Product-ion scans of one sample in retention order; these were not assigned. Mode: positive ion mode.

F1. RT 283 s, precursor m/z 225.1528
101.9522: I = 52
105.0713: I = 45
111.0792: I = 48
137.9805: I = 48
139.1119: I = 54
149.0243: I = 43
177.0914: I = 44
177.1259: I = 50
180.1290: I = 43
225.1511: I = 100

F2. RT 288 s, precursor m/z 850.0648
281.1439: I = 44
553.7850: I = 37
563.7446: I = 37
598.9587: I = 37
614.0204: I = 57
635.9470: I = 45
642.7256: I = 36
658.2633: I = 38
807.9926: I = 100
808.9810: I = 37

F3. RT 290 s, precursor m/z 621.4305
127.0811: I = 83
162.1136: I = 66
254.0801: I = 80
280.1568: I = 88
373.8452: I = 75
403.1157: I = 63
429.2853: I = 68
430.0155: I = 100
501.6118: I = 68
575.0043: I = 63

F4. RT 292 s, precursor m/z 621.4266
134.9279: I = 94
226.9204: I = 98
389.2354: I = 73
417.1335: I = 75
442.8170: I = 81
502.0265: I = 100
503.1553: I = 83
599.4846: I = 79
604.6367: I = 81
619.4075: I = 81

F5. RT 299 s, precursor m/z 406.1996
95.0815: I = 38
100.1121: I = 100
140.9561: I = 46
185.0721: I = 38
186.9723: I = 40
239.1206: I = 36
240.0941: I = 43
249.9948: I = 40
295.1259: I = 40
296.0988: I = 83

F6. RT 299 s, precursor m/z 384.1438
99.9454: I = 48
195.0423: I = 31
197.0822: I = 32
205.0288: I = 36
226.8845: I = 31
295.2056: I = 33
297.0516: I = 42
312.0829: I = 100
313.0894: I = 85
314.0807: I = 61

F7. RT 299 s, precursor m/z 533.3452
258.2404: I = 71
270.7236: I = 82
296.8997: I = 76
328.9199: I = 81
346.9891: I = 66
348.8638: I = 76
353.1557: I = 69
419.1931: I = 65
487.3259: I = 100
500.2579: I = 68

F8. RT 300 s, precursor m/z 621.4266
128.9546: I = 36
223.0396: I = 44
381.9233: I = 35
441.8584: I = 30
484.7856: I = 33
504.7638: I = 30
507.8494: I = 30
581.3548: I = 33
596.0881: I = 31
619.4136: I = 100

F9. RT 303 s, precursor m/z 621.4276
267.9340: I = 38
284.1920: I = 38
292.8836: I = 37
388.0229: I = 27
397.8542: I = 37
417.8247: I = 32
478.5697: I = 29
525.3185: I = 27
577.3546: I = 30
619.4043: I = 100

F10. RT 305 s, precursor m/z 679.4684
209.8792: I = 19
239.1701: I = 20
247.9099: I = 21
290.1995: I = 22
313.0220: I = 18
342.8532: I = 19
479.1541: I = 20
603.2191: I = 20
677.4276: I = 19
679.4596: I = 100

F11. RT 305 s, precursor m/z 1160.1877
237.1092: I = 24
239.0906: I = 21
239.1671: I = 100
239.2003: I = 45
300.1634: I = 23
612.1188: I = 21
720.6508: I = 21
826.8094: I = 23
843.5468: I = 23
898.1736: I = 24

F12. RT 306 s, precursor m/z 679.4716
140.9611: I = 75
158.9643: I = 85
238.8933: I = 77
257.0683: I = 67
331.1657: I = 100
333.2225: I = 79
346.3856: I = 87
405.7181: I = 90
422.8119: I = 67
582.0136: I = 79

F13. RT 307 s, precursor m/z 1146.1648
59.9186: I = 22
225.1449: I = 45
226.1480: I = 29
250.1746: I = 19
452.2914: I = 22
459.0208: I = 28
828.7339: I = 24
901.8762: I = 23
943.9888: I = 100
944.4327: I = 19

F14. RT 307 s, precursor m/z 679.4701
269.0007: I = 91
315.0180: I = 88
327.1141: I = 89
359.9806: I = 96
371.8817: I = 81
405.8900: I = 84
429.2610: I = 91
441.4322: I = 89
450.2023: I = 82
647.3307: I = 100

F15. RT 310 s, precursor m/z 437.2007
153.1191: I = 69
154.9792: I = 66
156.0937: I = 79
215.0862: I = 67
242.8526: I = 77
251.1539: I = 77
296.1145: I = 93
303.1127: I = 100
340.8837: I = 77
434.2187: I = 70

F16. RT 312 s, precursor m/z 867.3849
280.7265: I = 3
343.9921: I = 4
361.4353: I = 3
451.2494: I = 3
453.0819: I = 4
453.1682: I = 100
454.1754: I = 21
454.8858: I = 3
455.1690: I = 16
456.1693: I = 8

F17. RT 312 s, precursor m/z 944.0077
235.0567: I = 25
279.0749: I = 21
314.9962: I = 24
332.9491: I = 20
351.9668: I = 20
354.8477: I = 24
359.0667: I = 24
437.1840: I = 100
438.1982: I = 25
801.2552: I = 34

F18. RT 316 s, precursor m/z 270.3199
77.9949: I = 14
140.0527: I = 19
147.0365: I = 17
156.1736: I = 13
158.1915: I = 100
158.9341: I = 19
171.1122: I = 14
172.1123: I = 18
183.0930: I = 18
203.1609: I = 18

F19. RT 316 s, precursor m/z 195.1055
95.0504: I = 23
112.9901: I = 24
121.0313: I = 100
122.0370: I = 33
149.0645: I = 31
150.9819: I = 19
182.9637: I = 32
187.0215: I = 22
191.0109: I = 18
193.1625: I = 28

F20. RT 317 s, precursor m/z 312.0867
103.8610: I = 31
178.0340: I = 54
236.0832: I = 52
240.0635: I = 35
242.0518: I = 34
269.0618: I = 46
275.1628: I = 31
291.8972: I = 36
297.0555: I = 100
310.2550: I = 37

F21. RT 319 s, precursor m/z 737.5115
114.9405: I = 13
205.0973: I = 11
291.2106: I = 12
357.0827: I = 12
435.3025: I = 13
468.4708: I = 14
534.0635: I = 11
534.7490: I = 11
667.2969: I = 12
737.5012: I = 100

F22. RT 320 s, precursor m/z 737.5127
288.9261: I = 6
291.1768: I = 7
351.8967: I = 6
390.1081: I = 8
412.9174: I = 7
437.1956: I = 6
551.8810: I = 7
581.2309: I = 6
598.8716: I = 7
737.5026: I = 100

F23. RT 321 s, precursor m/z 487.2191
161.9441: I = 78
240.0419: I = 94
244.0620: I = 88
360.1031: I = 79
361.1171: I = 100
402.1562: I = 96
403.1109: I = 76
403.1591: I = 98
445.1719: I = 84
446.1642: I = 84

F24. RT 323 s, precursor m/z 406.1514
181.8239: I = 30
243.0407: I = 37
253.0270: I = 29
257.0578: I = 40
258.0730: I = 50
259.0950: I = 34
285.0635: I = 39
300.0788: I = 100
301.0930: I = 27
306.0154: I = 29

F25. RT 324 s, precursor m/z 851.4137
212.9174: I = 22
220.9432: I = 28
322.9374: I = 29
337.9471: I = 25
401.9300: I = 22
430.8334: I = 25
437.1912: I = 100
438.1927: I = 46
584.0119: I = 26
675.9799: I = 31

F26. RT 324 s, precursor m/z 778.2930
145.9548: I = 29
298.9678: I = 27
308.0590: I = 31
364.0718: I = 100
365.0994: I = 32
377.8853: I = 26
424.2449: I = 28
426.7163: I = 34
437.1915: I = 80
693.9738: I = 25

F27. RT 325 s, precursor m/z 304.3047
79.9030: I = 21
91.0549: I = 48
148.8665: I = 20
172.1368: I = 20
178.9317: I = 21
188.0270: I = 29
196.9644: I = 29
212.2374: I = 100
273.1228: I = 19
304.3072: I = 39

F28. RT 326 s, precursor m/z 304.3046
116.0507: I = 35
134.0607: I = 25
144.0453: I = 97
194.9675: I = 54
196.9682: I = 55
210.9459: I = 27
212.2377: I = 46
222.9644: I = 53
224.9597: I = 100
301.8788: I = 29

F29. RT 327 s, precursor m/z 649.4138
126.0623: I = 19
129.9873: I = 20
230.1277: I = 20
337.1062: I = 23
337.9471: I = 27
353.2006: I = 25
433.1664: I = 22
605.4164: I = 20
647.3306: I = 21
649.4155: I = 100

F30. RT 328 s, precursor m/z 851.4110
135.0088: I = 11
215.0397: I = 13
304.1136: I = 13
350.3186: I = 12
437.1921: I = 100
438.1979: I = 41
491.9106: I = 13
651.1284: I = 13
808.0041: I = 17
809.0323: I = 17

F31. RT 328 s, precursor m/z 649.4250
214.1068: I = 72
261.0463: I = 88
271.1624: I = 70
444.1414: I = 70
471.0542: I = 74
509.8337: I = 95
545.3329: I = 77
561.3652: I = 96
603.3835: I = 100
603.4108: I = 81

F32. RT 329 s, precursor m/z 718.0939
105.0671: I = 10
133.0692: I = 10
176.0283: I = 9
301.8811: I = 63
303.8778: I = 100
304.8809: I = 21
305.8753: I = 56
321.1835: I = 11
401.9856: I = 11
437.2309: I = 12

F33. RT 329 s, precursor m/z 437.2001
134.9811: I = 71
151.0828: I = 94
182.0251: I = 81
245.1284: I = 92
257.1731: I = 75
284.3531: I = 89
303.1161: I = 75
304.1234: I = 79
325.7653: I = 100
435.2772: I = 76

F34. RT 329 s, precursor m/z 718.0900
175.1264: I = 24
205.0857: I = 32
301.8838: I = 72
303.8804: I = 100
305.8741: I = 63
323.1697: I = 27
342.8417: I = 30
498.8031: I = 33
534.8406: I = 29
569.0731: I = 31

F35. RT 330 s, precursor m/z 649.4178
301.8964: I = 52
302.6889: I = 53
330.2132: I = 56
335.1583: I = 100
353.1630: I = 49
431.0190: I = 68
431.2918: I = 53
523.0312: I = 53
525.2138: I = 59
649.4104: I = 95

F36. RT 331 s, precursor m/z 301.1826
115.0415: I = 20
116.0508: I = 32
144.0443: I = 71
176.0327: I = 26
193.9593: I = 32
194.9677: I = 85
195.9611: I = 20
196.9654: I = 47
222.9625: I = 100
224.9612: I = 34

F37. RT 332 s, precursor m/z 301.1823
115.0429: I = 22
116.0495: I = 29
144.0454: I = 59
176.0362: I = 27
193.9634: I = 17
194.9690: I = 77
208.9471: I = 17
222.9638: I = 100
224.9614: I = 37
237.9483: I = 16

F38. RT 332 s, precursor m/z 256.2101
130.0757: I = 15
143.0525: I = 11
156.0796: I = 20
165.0280: I = 11
170.0989: I = 35
171.1036: I = 100
172.0791: I = 12
172.1049: I = 12
225.1518: I = 12
254.1783: I = 13

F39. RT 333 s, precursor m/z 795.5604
323.8783: I = 85
329.1649: I = 79
359.8819: I = 77
415.2655: I = 85
434.8119: I = 91
452.9761: I = 77
519.7860: I = 85
531.8755: I = 100
535.7934: I = 100
596.1071: I = 85

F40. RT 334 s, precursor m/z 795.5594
129.9850: I = 93
228.9154: I = 89
323.9322: I = 100
437.1892: I = 79
442.1721: I = 71
465.2235: I = 71
582.6030: I = 75
686.3865: I = 86
710.9160: I = 70
742.0330: I = 95

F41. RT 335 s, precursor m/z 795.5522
107.9737: I = 16
188.1196: I = 12
343.8336: I = 10
352.1948: I = 11
407.8527: I = 11
407.9411: I = 12
534.2376: I = 11
705.4448: I = 12
789.0437: I = 11
795.5410: I = 100

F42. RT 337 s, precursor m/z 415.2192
95.0483: I = 14
105.0685: I = 18
107.0864: I = 34
109.1016: I = 16
119.0907: I = 14
121.0625: I = 14
133.0665: I = 100
134.0691: I = 18
202.1073: I = 25
238.1579: I = 17

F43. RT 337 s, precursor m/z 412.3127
83.0248: I = 27
105.0698: I = 36
109.1036: I = 21
133.0644: I = 100
134.0691: I = 21
184.1174: I = 21
204.0436: I = 21
212.0990: I = 23
283.2681: I = 28
312.2928: I = 22

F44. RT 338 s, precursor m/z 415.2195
51.0584: I = 15
105.0682: I = 13
123.0790: I = 13
133.0657: I = 100
134.0658: I = 15
151.0767: I = 13
151.1039: I = 14
183.0092: I = 14
203.0556: I = 16
373.2834: I = 13

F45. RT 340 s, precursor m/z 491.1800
236.0895: I = 24
245.0973: I = 24
264.0714: I = 22
279.1151: I = 23
280.1179: I = 23
295.1306: I = 28
312.0812: I = 100
313.0864: I = 34
405.0722: I = 27
428.2140: I = 27

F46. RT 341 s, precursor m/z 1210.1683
148.9613: I = 18
235.1059: I = 23
236.1661: I = 19
239.1514: I = 18
270.2261: I = 17
289.1528: I = 100
290.1601: I = 32
451.9522: I = 18
879.7126: I = 26
991.9204: I = 23

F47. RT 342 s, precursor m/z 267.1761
51.9440: I = 22
98.9859: I = 100
141.9788: I = 20
145.9500: I = 25
147.9162: I = 25
161.0411: I = 20
166.9771: I = 19
187.1112: I = 25
197.1074: I = 26
212.0907: I = 23

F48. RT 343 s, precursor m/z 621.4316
162.9993: I = 88
194.9339: I = 69
218.9155: I = 85
221.1386: I = 71
260.1470: I = 77
309.1919: I = 96
323.1378: I = 100
358.9920: I = 75
453.8753: I = 73
516.8009: I = 100

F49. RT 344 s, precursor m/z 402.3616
145.8609: I = 20
158.9564: I = 17
178.0036: I = 16
204.0637: I = 18
233.1476: I = 20
283.2629: I = 100
284.2675: I = 25
311.1861: I = 17
316.1951: I = 16
357.2440: I = 19

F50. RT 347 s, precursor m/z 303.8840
91.0541: I = 45
144.0410: I = 68
160.1632: I = 42
194.9684: I = 73
196.9648: I = 100
222.9567: I = 65
224.9626: I = 71
239.9460: I = 63
301.8828: I = 98
302.2769: I = 40

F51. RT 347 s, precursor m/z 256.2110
64.9306: I = 45
81.0635: I = 53
130.0713: I = 47
156.0865: I = 100
158.9765: I = 48
170.1009: I = 42
171.1074: I = 64
172.1098: I = 80
176.1630: I = 46
184.1088: I = 69

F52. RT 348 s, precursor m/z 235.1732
58.0552: I = 41
91.0542: I = 35
103.0552: I = 42
120.0531: I = 48
141.0672: I = 41
142.0594: I = 39
156.0964: I = 40
168.9140: I = 40
179.1090: I = 100
196.9900: I = 38

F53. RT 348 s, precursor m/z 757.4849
243.1289: I = 18
340.8474: I = 14
355.1932: I = 15
377.0114: I = 14
407.1652: I = 22
428.1193: I = 15
537.1585: I = 17
550.1565: I = 16
685.4226: I = 15
757.4737: I = 100

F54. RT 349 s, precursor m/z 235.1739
107.0446: I = 18
108.0522: I = 10
121.0669: I = 12
135.0811: I = 11
163.0757: I = 16
165.0945: I = 10
179.1081: I = 100
219.1348: I = 16
226.0278: I = 12
235.1709: I = 31

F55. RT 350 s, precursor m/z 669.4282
142.0640: I = 78
170.0903: I = 78
211.0135: I = 78
215.0900: I = 81
259.1108: I = 90
315.2014: I = 78
328.9990: I = 100
349.1647: I = 90
567.0285: I = 85
605.4589: I = 90

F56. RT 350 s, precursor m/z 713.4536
173.0937: I = 96
175.1922: I = 80
200.1013: I = 83
214.1446: I = 82
268.8926: I = 100
273.0797: I = 91
359.2103: I = 76
427.2505: I = 82
525.1042: I = 78
695.4315: I = 85

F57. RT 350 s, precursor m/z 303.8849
143.9610: I = 17
144.0475: I = 28
193.9640: I = 18
194.9693: I = 19
196.9646: I = 25
222.9641: I = 18
237.9462: I = 17
271.1460: I = 20
301.8828: I = 65
303.8804: I = 100

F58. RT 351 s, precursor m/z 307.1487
77.9140: I = 57
92.0551: I = 56
132.0650: I = 59
145.0616: I = 71
162.9179: I = 54
196.9639: I = 67
210.9413: I = 82
224.9554: I = 100
225.9650: I = 94
228.9546: I = 57

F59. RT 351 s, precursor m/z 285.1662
91.0568: I = 13
95.0482: I = 31
105.0696: I = 23
117.0722: I = 11
141.0096: I = 11
147.1174: I = 34
155.0363: I = 13
173.0371: I = 100
198.1272: I = 16
229.0979: I = 12

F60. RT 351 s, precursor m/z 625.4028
142.0617: I = 61
200.1112: I = 70
290.2770: I = 75
347.1639: I = 99
360.3202: I = 63
375.1971: I = 100
391.1381: I = 63
409.0756: I = 63
465.1686: I = 65
545.2051: I = 72

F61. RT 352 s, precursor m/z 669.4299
133.0686: I = 83
316.9033: I = 85
317.2932: I = 85
325.0364: I = 85
327.7944: I = 100
339.2177: I = 81
386.1121: I = 85
386.1825: I = 96
408.7979: I = 79
616.7751: I = 90

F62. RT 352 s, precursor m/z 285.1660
95.0515: I = 33
109.0644: I = 13
132.0956: I = 26
143.0813: I = 13
147.1152: I = 22
173.0385: I = 100
185.1192: I = 18
186.1216: I = 14
198.1307: I = 13
199.0739: I = 13

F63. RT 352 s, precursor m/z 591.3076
153.0283: I = 13
156.9680: I = 13
239.0961: I = 13
255.1570: I = 16
298.2010: I = 15
303.1603: I = 14
307.1429: I = 100
308.1460: I = 31
351.1204: I = 13
588.6773: I = 18

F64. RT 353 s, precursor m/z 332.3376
91.0563: I = 37
149.0922: I = 66
171.9939: I = 31
187.0187: I = 32
191.1126: I = 42
219.0442: I = 100
232.1036: I = 32
240.2704: I = 92
241.2707: I = 60
252.8478: I = 37

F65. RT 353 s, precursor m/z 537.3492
195.0035: I = 56
199.0939: I = 78
202.0956: I = 67
204.9406: I = 63
222.8823: I = 66
244.8047: I = 59
271.1595: I = 100
425.2197: I = 94
465.5547: I = 62
498.2615: I = 65

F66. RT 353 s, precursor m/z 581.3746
99.0679: I = 57
156.0741: I = 100
209.1014: I = 51
278.9126: I = 51
286.9908: I = 46
295.2184: I = 60
296.9102: I = 49
314.9333: I = 57
459.9077: I = 52
469.2035: I = 48

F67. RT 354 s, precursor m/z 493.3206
127.0341: I = 100
166.0911: I = 43
173.0154: I = 50
243.1447: I = 49
259.1249: I = 48
333.1532: I = 52
347.1822: I = 48
383.1539: I = 44
419.1704: I = 48
424.2329: I = 51

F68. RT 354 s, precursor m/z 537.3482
154.9944: I = 53
160.9199: I = 29
183.0876: I = 31
235.1366: I = 32
249.0801: I = 31
333.1642: I = 31
336.9347: I = 27
394.7683: I = 29
419.8947: I = 25
537.3408: I = 100

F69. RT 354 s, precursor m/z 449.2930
128.9480: I = 16
159.0671: I = 15
171.0607: I = 17
187.0813: I = 16
273.9920: I = 16
297.2841: I = 22
302.2012: I = 15
349.1727: I = 14
419.1609: I = 16
449.2896: I = 100

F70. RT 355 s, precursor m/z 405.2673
217.9623: I = 22
227.0733: I = 27
230.0672: I = 28
243.0544: I = 22
252.9171: I = 26
264.8092: I = 28
274.9148: I = 27
287.8982: I = 24
336.1930: I = 23
405.2621: I = 100

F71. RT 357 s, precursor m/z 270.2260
56.9429: I = 18
81.9817: I = 15
161.1243: I = 20
167.9427: I = 16
171.1038: I = 100
183.0900: I = 16
184.1151: I = 27
185.1181: I = 16
201.0526: I = 19
270.2221: I = 57

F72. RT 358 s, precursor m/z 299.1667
103.0492: I = 46
116.0569: I = 58
144.0590: I = 56
193.9875: I = 51
194.9694: I = 100
199.0064: I = 51
212.1456: I = 54
222.9624: I = 73
233.0231: I = 45
268.0939: I = 46

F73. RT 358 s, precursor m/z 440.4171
102.0912: I = 15
123.1202: I = 11
283.2634: I = 72
284.2697: I = 22
288.3172: I = 7
300.2884: I = 12
340.3214: I = 100
341.3243: I = 15
414.9579: I = 6
440.4145: I = 11

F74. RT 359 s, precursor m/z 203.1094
105.0681: I = 79
117.0653: I = 30
121.0659: I = 49
128.0647: I = 43
131.0499: I = 45
145.0638: I = 90
146.0709: I = 41
147.0809: I = 27
155.0686: I = 33
161.0958: I = 100

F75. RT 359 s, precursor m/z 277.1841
130.0736: I = 55
131.0843: I = 57
142.0846: I = 60
159.1247: I = 62
179.1068: I = 71
179.1155: I = 100
217.1580: I = 72
221.1145: I = 81
235.1794: I = 84
252.0413: I = 59

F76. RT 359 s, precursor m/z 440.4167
95.0854: I = 9
102.0917: I = 24
119.0872: I = 6
146.1136: I = 6
163.0832: I = 6
283.2641: I = 100
284.2670: I = 22
300.2950: I = 11
340.3221: I = 55
341.3210: I = 13

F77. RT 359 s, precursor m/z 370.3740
91.0592: I = 9
97.0988: I = 8
100.1116: I = 38
142.1611: I = 100
143.1629: I = 21
147.1161: I = 8
202.1829: I = 18
207.8685: I = 10
259.9608: I = 9
370.3698: I = 27

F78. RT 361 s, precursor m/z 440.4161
102.0908: I = 29
111.1108: I = 18
128.1131: I = 19
226.1477: I = 22
239.9339: I = 20
283.2606: I = 100
292.0467: I = 19
296.8690: I = 18
320.9056: I = 19
340.3185: I = 50

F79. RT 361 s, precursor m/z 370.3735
73.0744: I = 19
100.1106: I = 64
109.0955: I = 27
142.1581: I = 100
165.0513: I = 23
169.1599: I = 17
196.0972: I = 21
212.1631: I = 18
225.1880: I = 20
267.9897: I = 19

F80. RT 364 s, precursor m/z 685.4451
119.1411: I = 37
314.0965: I = 41
322.2724: I = 28
342.9376: I = 28
390.3081: I = 35
412.8158: I = 30
418.8834: I = 38
466.8779: I = 35
650.5193: I = 33
683.4240: I = 100

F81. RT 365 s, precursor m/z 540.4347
63.9688: I = 13
102.0930: I = 24
123.1154: I = 26
128.1085: I = 13
266.9318: I = 12
283.2628: I = 68
284.2666: I = 23
340.3197: I = 100
341.3241: I = 34
366.3358: I = 20

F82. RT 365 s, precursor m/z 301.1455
58.9672: I = 95
125.0499: I = 95
130.9877: I = 97
148.0590: I = 100
153.0381: I = 95
156.0914: I = 78
208.9574: I = 76
221.0467: I = 76
234.0268: I = 83
288.1415: I = 84

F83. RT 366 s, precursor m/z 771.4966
287.1660: I = 84
347.1930: I = 82
372.1502: I = 100
479.2583: I = 86
487.7000: I = 78
578.8385: I = 96
670.4107: I = 80
685.3950: I = 88
686.3788: I = 90
769.1734: I = 88

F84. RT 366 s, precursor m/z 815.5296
141.0932: I = 100
184.8908: I = 96
243.1135: I = 81
301.1294: I = 92
371.1642: I = 79
461.0265: I = 88
502.0446: I = 81
589.1406: I = 81
694.9808: I = 96
804.5104: I = 79

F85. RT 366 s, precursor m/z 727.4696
199.1047: I = 67
202.1011: I = 66
208.0349: I = 68
293.1019: I = 72
301.1316: I = 63
317.0843: I = 67
348.1245: I = 66
454.9867: I = 63
569.2966: I = 68
686.4360: I = 100

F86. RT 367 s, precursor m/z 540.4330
246.7859: I = 34
263.1214: I = 23
283.2659: I = 64
284.2828: I = 22
301.1322: I = 24
302.1283: I = 25
313.1378: I = 25
340.3182: I = 100
345.0527: I = 30
373.6683: I = 35

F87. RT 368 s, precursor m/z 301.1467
119.0911: I = 41
144.0455: I = 72
155.0711: I = 44
185.1127: I = 37
189.0216: I = 38
194.9709: I = 100
195.9590: I = 57
200.0662: I = 39
222.9618: I = 51
224.9581: I = 59

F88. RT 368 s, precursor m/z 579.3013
103.8974: I = 6
245.0802: I = 10
301.1403: I = 100
301.8792: I = 9
302.1441: I = 15
304.1468: I = 6
322.9516: I = 6
331.9080: I = 6
362.2118: I = 6
577.3836: I = 6

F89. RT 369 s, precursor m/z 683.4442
136.0863: I = 4
199.0891: I = 6
200.0972: I = 4
215.0894: I = 5
384.1398: I = 4
468.9185: I = 4
597.3288: I = 13
608.3802: I = 4
630.3279: I = 4
683.4344: I = 100

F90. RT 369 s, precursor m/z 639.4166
142.0594: I = 6
171.0610: I = 10
199.0934: I = 7
284.2559: I = 6
303.1547: I = 7
331.2195: I = 6
375.1972: I = 7
514.2700: I = 7
553.2930: I = 9
639.4094: I = 100

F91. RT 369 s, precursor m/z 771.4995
88.8900: I = 27
123.0813: I = 30
218.9478: I = 27
237.0017: I = 30
313.1942: I = 28
360.9856: I = 28
514.8343: I = 28
566.7255: I = 27
639.3996: I = 50
771.4909: I = 100

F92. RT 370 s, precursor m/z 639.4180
186.0807: I = 66
223.0694: I = 50
271.1527: I = 100
287.1480: I = 60
306.1337: I = 47
375.1992: I = 43
376.1964: I = 51
513.2719: I = 59
553.2988: I = 81
555.3073: I = 56

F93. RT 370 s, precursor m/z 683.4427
183.1197: I = 37
199.0986: I = 39
213.0249: I = 40
340.3259: I = 41
406.1545: I = 37
439.2084: I = 40
495.2768: I = 43
592.3574: I = 46
597.3118: I = 72
607.3834: I = 100

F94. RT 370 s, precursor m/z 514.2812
295.1274: I = 15
297.0591: I = 10
310.8142: I = 9
312.0802: I = 100
313.0837: I = 21
314.0705: I = 20
326.0934: I = 16
327.1030: I = 40
328.1096: I = 31
514.2828: I = 24

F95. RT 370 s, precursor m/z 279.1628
97.0222: I = 19
121.0290: I = 33
149.0223: I = 100
150.0266: I = 30
151.0282: I = 21
161.9617: I = 18
168.9140: I = 19
202.0417: I = 21
222.0124: I = 19
246.1454: I = 19

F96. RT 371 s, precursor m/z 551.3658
114.8401: I = 44
205.0373: I = 40
215.0909: I = 44
218.1534: I = 45
220.0861: I = 50
305.7890: I = 38
344.1439: I = 44
399.6906: I = 40
425.2067: I = 48
465.2489: I = 100

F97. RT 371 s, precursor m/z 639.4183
84.8977: I = 40
124.9207: I = 41
142.0616: I = 43
155.0660: I = 44
169.0976: I = 39
172.0661: I = 38
186.0825: I = 45
287.1540: I = 100
341.2330: I = 41
539.2727: I = 39

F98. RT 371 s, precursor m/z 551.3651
127.0376: I = 100
142.0616: I = 57
186.0924: I = 57
241.2672: I = 63
287.1411: I = 57
425.2247: I = 63
449.2520: I = 59
465.2493: I = 73
479.2665: I = 68
537.5594: I = 59

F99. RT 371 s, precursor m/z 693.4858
112.0209: I = 98
117.0883: I = 86
119.0867: I = 82
129.0563: I = 90
311.2035: I = 88
326.8221: I = 100
403.0436: I = 86
450.1552: I = 86
590.9772: I = 82
611.2464: I = 98

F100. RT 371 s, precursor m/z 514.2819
165.0255: I = 9
175.0104: I = 12
279.1002: I = 11
286.2389: I = 9
312.0791: I = 100
313.0818: I = 27
314.0785: I = 33
326.0970: I = 12
327.1003: I = 20
328.1157: I = 13

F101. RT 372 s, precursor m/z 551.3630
83.0575: I = 41
115.9641: I = 42
117.9613: I = 39
127.0340: I = 57
155.0644: I = 35
156.0806: I = 45
171.0639: I = 46
199.0972: I = 39
200.1059: I = 42
465.2407: I = 100

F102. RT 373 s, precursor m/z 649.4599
187.8414: I = 84
192.0794: I = 92
215.9805: I = 75
240.2020: I = 72
336.9342: I = 98
337.1608: I = 93
391.8115: I = 77
481.2616: I = 100
591.7374: I = 74
646.1761: I = 84

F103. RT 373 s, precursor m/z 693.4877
276.8785: I = 75
383.8277: I = 81
413.2809: I = 77
419.1766: I = 87
423.8430: I = 100
526.1721: I = 71
554.7688: I = 73
588.0539: I = 81
608.5729: I = 88
642.1704: I = 81

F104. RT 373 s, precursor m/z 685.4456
265.1138: I = 25
272.1531: I = 26
322.9122: I = 24
405.1696: I = 26
443.4496: I = 24
503.7805: I = 22
593.3846: I = 23
625.3559: I = 25
683.4050: I = 100
683.4508: I = 72

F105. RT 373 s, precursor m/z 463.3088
166.8690: I = 14
171.0624: I = 18
178.1684: I = 12
187.0702: I = 15
198.1369: I = 17
213.0016: I = 12
277.9293: I = 12
295.1327: I = 14
301.1810: I = 16
463.3035: I = 100

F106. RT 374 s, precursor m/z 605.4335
121.0912: I = 22
136.0809: I = 24
149.0723: I = 70
150.0775: I = 23
162.0782: I = 34
282.1247: I = 100
283.1263: I = 33
297.1488: I = 60
298.1488: I = 30
315.1956: I = 33

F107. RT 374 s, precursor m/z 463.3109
112.1517: I = 59
127.0355: I = 100
155.0637: I = 58
169.0875: I = 69
170.0827: I = 71
327.1321: I = 63
330.8033: I = 69
377.1918: I = 93
383.1655: I = 70
419.1712: I = 83

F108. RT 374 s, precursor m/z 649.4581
182.8156: I = 19
203.9076: I = 19
254.0391: I = 21
268.1787: I = 19
313.1592: I = 21
360.3206: I = 17
393.2038: I = 17
629.8638: I = 19
647.4261: I = 18
649.4520: I = 100

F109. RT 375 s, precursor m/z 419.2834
146.9833: I = 100
156.0716: I = 65
171.0653: I = 78
203.1438: I = 70
293.1420: I = 65
315.8664: I = 77
330.8648: I = 77
333.1566: I = 65
333.2766: I = 68
408.9875: I = 73

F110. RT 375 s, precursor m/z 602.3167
121.0869: I = 9
149.0729: I = 76
150.0753: I = 9
162.0787: I = 20
267.1373: I = 17
278.1339: I = 9
282.1247: I = 100
283.1279: I = 22
296.1392: I = 15
297.1460: I = 43

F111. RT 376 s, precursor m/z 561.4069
269.1540: I = 79
283.2133: I = 90
306.1928: I = 94
316.0714: I = 83
382.9588: I = 94
442.7626: I = 100
493.2271: I = 81
539.6846: I = 100
555.3973: I = 81
559.3725: I = 90

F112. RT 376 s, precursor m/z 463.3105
55.9918: I = 100
97.0752: I = 84
161.1344: I = 80
187.8141: I = 82
218.0770: I = 82
223.0783: I = 85
256.9625: I = 84
341.0311: I = 84
378.1870: I = 80
398.3031: I = 82

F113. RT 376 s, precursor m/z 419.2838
105.0692: I = 79
128.0477: I = 94
162.1212: I = 100
177.0994: I = 85
213.1178: I = 81
243.0482: I = 81
248.1196: I = 89
291.1051: I = 87
293.1393: I = 83
376.3199: I = 81

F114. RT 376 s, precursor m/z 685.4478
286.0439: I = 61
390.7565: I = 47
410.8085: I = 47
419.1808: I = 46
532.1239: I = 48
537.1215: I = 52
630.0981: I = 60
672.3753: I = 48
682.4401: I = 52
683.4297: I = 100

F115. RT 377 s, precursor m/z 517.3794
111.0247: I = 4
206.1388: I = 4
207.0542: I = 4
287.2030: I = 5
304.1068: I = 4
387.7996: I = 5
434.8870: I = 4
453.9385: I = 5
479.3322: I = 4
517.3718: I = 100

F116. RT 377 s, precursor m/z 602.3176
121.0902: I = 14
149.0715: I = 63
150.0792: I = 16
162.0801: I = 19
266.1237: I = 12
268.1467: I = 23
279.1396: I = 14
282.1214: I = 100
283.1289: I = 17
297.1463: I = 54

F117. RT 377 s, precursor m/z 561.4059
107.9716: I = 25
204.9831: I = 22
282.9990: I = 20
305.9178: I = 18
319.1928: I = 19
351.2469: I = 20
380.7808: I = 22
388.2701: I = 19
420.7960: I = 25
561.3983: I = 100

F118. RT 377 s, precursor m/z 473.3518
152.0204: I = 78
175.7934: I = 100
260.1693: I = 87
292.9110: I = 75
301.1362: I = 68
302.1317: I = 73
385.2094: I = 68
427.3042: I = 88
458.3849: I = 73
465.2581: I = 80

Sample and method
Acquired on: maXis
Preparation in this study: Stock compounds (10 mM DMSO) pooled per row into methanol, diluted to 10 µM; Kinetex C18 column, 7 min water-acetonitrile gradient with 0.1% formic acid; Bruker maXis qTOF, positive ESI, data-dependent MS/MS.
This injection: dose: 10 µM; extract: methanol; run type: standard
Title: NIH Pharmacologically Active Library
